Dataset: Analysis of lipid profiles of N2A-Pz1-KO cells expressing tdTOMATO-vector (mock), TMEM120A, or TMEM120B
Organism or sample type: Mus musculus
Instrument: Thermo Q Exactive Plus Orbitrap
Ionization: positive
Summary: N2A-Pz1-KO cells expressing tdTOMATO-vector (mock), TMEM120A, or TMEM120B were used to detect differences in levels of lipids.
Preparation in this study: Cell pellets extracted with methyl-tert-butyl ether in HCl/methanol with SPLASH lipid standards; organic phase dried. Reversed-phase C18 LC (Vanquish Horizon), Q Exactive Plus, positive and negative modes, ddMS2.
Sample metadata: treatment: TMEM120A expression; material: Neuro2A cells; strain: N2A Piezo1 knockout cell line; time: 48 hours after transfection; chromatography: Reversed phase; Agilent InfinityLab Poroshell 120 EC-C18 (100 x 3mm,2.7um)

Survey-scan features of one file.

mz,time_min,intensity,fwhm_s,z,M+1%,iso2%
566.417,12.69,5.3e5,11,1,34,-
740.543,12.69,3.2e5,9,-,-,-
862.551,12.69,2.0e5,18,-,-,-
724.543,12.70,2.6e5,11,-,-,-
537.483,12.70,1.5e5,11,-,-,-
828.535,12.70,1.1e5,20,-,-,-
820.226,12.70,1.1e5,10,-,-,-
602.549,12.70,9.5e4,10,-,-,-
344.294,12.70,9.1e4,12,-,-,-
387.394,12.71,9.8e4,9,-,-,-
745.497,12.71,9.1e4,7,-,-,-
435.359,12.72,3.7e5,11,-,-,-
690.506,12.72,3.0e5,16,-,-,-
808.558,12.72,1.6e5,12,-,-,-
741.545,12.72,1.5e5,8,-,-,-
804.610,12.72,1.4e5,37,-,-,-
794.531,12.72,1.4e5,15,-,-,-
612.542,12.72,9.7e4,10,-,-,-
634.479,12.73,8.4e5,15,1,41,9
786.526,12.73,6.1e5,29,-,-,-
536.479,12.73,3.9e5,11,-,-,-
872.571,12.73,3.0e5,13,1,37,-
568.357,12.73,2.3e5,9,-,-,-
624.591,12.73,2.2e5,11,1,47,-
888.593,12.73,2.0e5,11,1,54,-
314.305,12.73,1.4e5,13,-,-,-
916.589,12.73,1.1e5,11,-,-,-
1065.702,12.74,3.4e5,11,-,-,-
654.602,12.74,2.1e5,14,1,50,-
1087.684,12.74,1.9e5,8,1,62,-
347.294,12.74,1.7e5,10,-,-,-
893.550,12.74,1.3e5,8,1,72,-
488.430,12.74,1.2e5,13,-,-,-
728.521,12.74,3.8e5,23,1,55,-
611.538,12.74,2.4e5,11,-,-,-
395.349,12.74,1.6e5,8,-,-,-
746.531,12.74,1.1e5,14,-,-,-
436.362,12.74,9.7e4,9,-,-,-
774.526,12.74,9.4e4,17,-,-,-
796.568,12.74,9.0e4,8,-,-,-
727.506,12.75,6.0e5,14,1,17,-
871.568,12.75,6.0e5,13,-,-,-
522.464,12.75,3.2e5,11,-,-,-
787.529,12.75,2.8e5,29,-,-,-
385.414,12.75,1.7e5,10,-,-,-
568.859,12.75,1.2e5,9,-,-,-
533.355,12.75,1.2e5,9,2,90,-
778.580,12.75,1.0e5,11,-,-,-
501.389,12.75,1.0e5,10,-,-,-
772.516,12.76,3.3e5,12,-,-,-
691.509,12.76,1.4e5,15,-,-,-
795.536,12.76,8.9e4,26,-,-,-
708.552,12.77,2.4e5,13,1,44,-
362.338,12.77,1.6e5,8,-,-,-
751.566,12.78,4.9e5,15,-,-,-
373.367,12.78,3.2e5,12,1,29,-
1066.706,12.78,1.8e5,12,1,46,-
369.351,12.78,1.2e5,25,-,-,-
771.513,12.79,8.3e5,10,-,-,-
768.564,12.79,5.6e5,12,1,23,-
693.621,12.79,3.8e5,12,-,-,-
818.589,12.79,3.7e5,12,1,47,-
390.393,12.79,3.4e5,12,-,-,-
677.559,12.79,1.8e5,12,-,-,-
662.607,12.79,1.3e5,15,-,-,-
829.581,12.79,1.2e5,11,-,-,-
783.550,12.79,1.2e5,19,-,-,-
738.646,12.79,1.2e5,13,-,-,-
823.545,12.79,9.3e4,19,-,-,-
685.550,12.80,5.0e5,12,-,-,-
520.399,12.80,3.3e5,10,1,35,-
711.539,12.80,2.2e5,5,1,42,-
1135.708,12.80,1.6e5,11,1,77,-
652.447,12.80,1.5e5,9,-,-,-
850.652,12.80,1.1e5,9,-,-,-
751.537,12.80,9.5e4,7,-,-,-
801.550,12.81,5.1e5,12,-,-,-
836.636,12.81,1.0e5,11,1,70,-
509.492,12.81,1.0e5,10,-,-,-
823.295,12.81,9.7e4,22,-,-,-
638.433,12.81,1.4e5,10,1,58,-
411.430,12.81,9.8e4,9,-,-,-
526.409,12.81,9.6e4,6,-,-,-
824.545,12.81,9.6e4,11,-,-,-
805.641,12.81,9.1e4,12,-,-,-
750.536,12.82,4.9e5,13,-,-,-
508.472,12.82,2.1e5,15,1,39,-
551.328,12.82,1.3e5,11,-,-,-
752.568,12.82,1.3e5,12,-,-,-
871.629,12.82,1.1e5,8,1,71,-
897.583,12.82,9.0e4,10,-,-,-
928.589,12.83,7.7e5,10,1,61,-
692.617,12.83,6.8e5,14,-,-,-
764.578,12.83,6.7e5,13,1,48,-
776.295,12.83,3.8e5,19,-,-,-
469.364,12.83,2.7e5,11,-,-,-
698.555,12.83,1.7e5,11,-,-,-
323.294,12.83,1.4e5,12,-,-,-
933.544,12.83,1.4e5,13,1,56,-
653.451,12.83,1.0e5,8,-,-,-
348.325,12.83,9.3e4,6,-,-,-
651.533,12.84,2.6e5,15,1,61,-
708.438,12.84,1.7e5,13,-,-,-
718.524,12.84,1.5e5,16,-,-,-
791.625,12.84,1.4e5,13,-,-,-
931.526,12.84,1.3e5,13,-,-,-
352.320,12.84,1.0e5,12,-,-,-
892.303,12.84,9.3e4,12,-,-,-
366.372,12.85,6.4e5,12,-,-,-
714.504,12.85,1.3e5,13,-,-,-
537.615,12.85,1.3e5,12,-,-,-
354.372,12.86,8.2e5,16,1,30,-
802.599,12.86,3.9e5,16,1,34,-
794.552,12.86,3.3e5,15,1,47,-
704.237,12.86,3.0e5,11,-,-,-
802.554,12.86,3.0e5,15,1,35,-
717.924,12.86,1.9e5,6,2,59,-
680.617,12.86,1.4e5,16,1,55,-
650.004,12.86,9.6e4,140,-,-,-
778.536,12.87,8.8e5,12,1,51,-
492.440,12.87,5.6e5,10,1,29,-
910.598,12.87,3.0e5,13,-,-,-
891.299,12.87,1.8e5,24,-,-,-
534.487,12.87,1.6e5,9,-,-,-
441.477,12.87,1.4e5,16,-,-,-
862.651,12.87,9.2e4,4,-,-,-
432.404,12.87,1.8e5,11,-,-,-
604.514,12.87,1.4e5,22,-,-,-
777.298,12.87,1.4e5,17,-,-,-
908.600,12.87,1.0e5,5,-,-,-
933.622,12.87,9.9e4,10,-,-,-
478.424,12.87,9.7e4,3,-,-,-
536.503,12.87,9.3e4,6,-,-,-
707.936,12.88,5.5e5,10,-,-,-
536.612,12.88,2.6e5,12,-,-,-
765.535,12.88,1.7e5,15,-,-,-
721.264,12.88,1.4e5,10,-,-,-
719.568,12.88,1.1e5,13,-,-,-
832.569,12.89,3.6e5,18,1,61,-
588.482,12.89,3.4e5,12,-,-,-
868.589,12.89,3.1e5,21,1,53,-
806.589,12.89,1.0e5,16,-,-,-
662.474,12.90,2.0e5,11,1,45,-
875.563,12.90,1.4e5,12,-,-,-
566.912,12.90,1.1e5,70,-,-,-
470.368,12.90,1.1e5,10,-,-,-
415.377,12.90,1.0e5,8,-,-,-
427.461,12.90,1.0e5,18,-,-,-
726.220,12.90,9.7e4,7,-,-,-
340.320,12.91,3.0e5,15,-,-,-
893.593,12.91,1.8e5,8,-,-,-
367.375,12.91,1.6e5,12,-,-,-
705.241,12.91,1.1e5,10,-,-,-
367.356,12.91,1.1e5,25,-,-,-
752.579,12.91,1.1e5,11,-,-,-
444.440,12.91,9.3e4,15,-,-,-
727.573,12.91,9.2e4,9,-,-,-
686.553,12.92,2.1e5,17,-,-,-
615.534,12.92,2.0e5,8,1,48,-
589.486,12.92,1.6e5,12,-,-,-
734.554,12.92,1.5e5,14,-,-,-
911.602,12.92,1.4e5,17,-,-,-
796.547,12.92,1.1e5,17,-,-,-
857.571,12.92,1.0e5,23,-,-,-
605.896,12.93,2.9e5,8,2,53,-
839.551,12.93,2.8e5,18,-,-,-
528.498,12.93,2.0e5,12,-,-,-
918.685,12.93,1.7e5,10,-,-,-
716.576,12.93,1.2e5,11,-,-,-
772.546,12.93,1.2e5,18,1,51,-
479.493,12.93,9.8e4,7,-,-,-
444.404,12.93,5.6e5,13,1,28,-
341.304,12.93,2.5e5,20,-,-,-
734.568,12.93,1.9e5,14,-,-,-
459.423,12.93,1.3e5,11,-,-,-
936.564,12.93,9.9e4,12,-,-,-
697.929,12.93,9.1e4,3,-,-,-
823.568,12.94,4.4e5,15,-,-,-
913.580,12.94,3.5e5,9,-,-,-
736.584,12.94,2.6e5,11,-,-,-
428.381,12.94,1.7e5,12,-,-,-
412.414,12.94,1.6e5,12,-,-,-
441.393,12.94,1.4e5,9,-,-,-
648.540,12.94,1.4e5,9,-,-,-
658.560,12.94,1.0e5,11,-,-,-
509.475,12.94,1.0e5,6,-,-,-
496.472,12.94,9.5e4,9,-,-,-
515.486,12.94,9.2e4,7,-,-,-
858.524,12.95,5.5e5,12,-,-,-
653.549,12.95,4.9e5,11,1,42,-
790.594,12.95,3.4e5,13,1,50,-
850.558,12.95,3.0e5,12,1,79,-
622.480,12.95,1.6e5,8,-,-,-
616.385,12.95,1.2e5,11,-,-,-
526.482,12.95,1.1e5,14,-,-,-
862.557,12.95,1.1e5,10,-,-,-
650.483,12.95,1.1e5,13,-,-,-
817.576,12.95,1.1e5,9,-,-,-
556.447,12.95,1.0e5,9,-,-,-
715.573,12.96,2.5e5,11,-,-,-
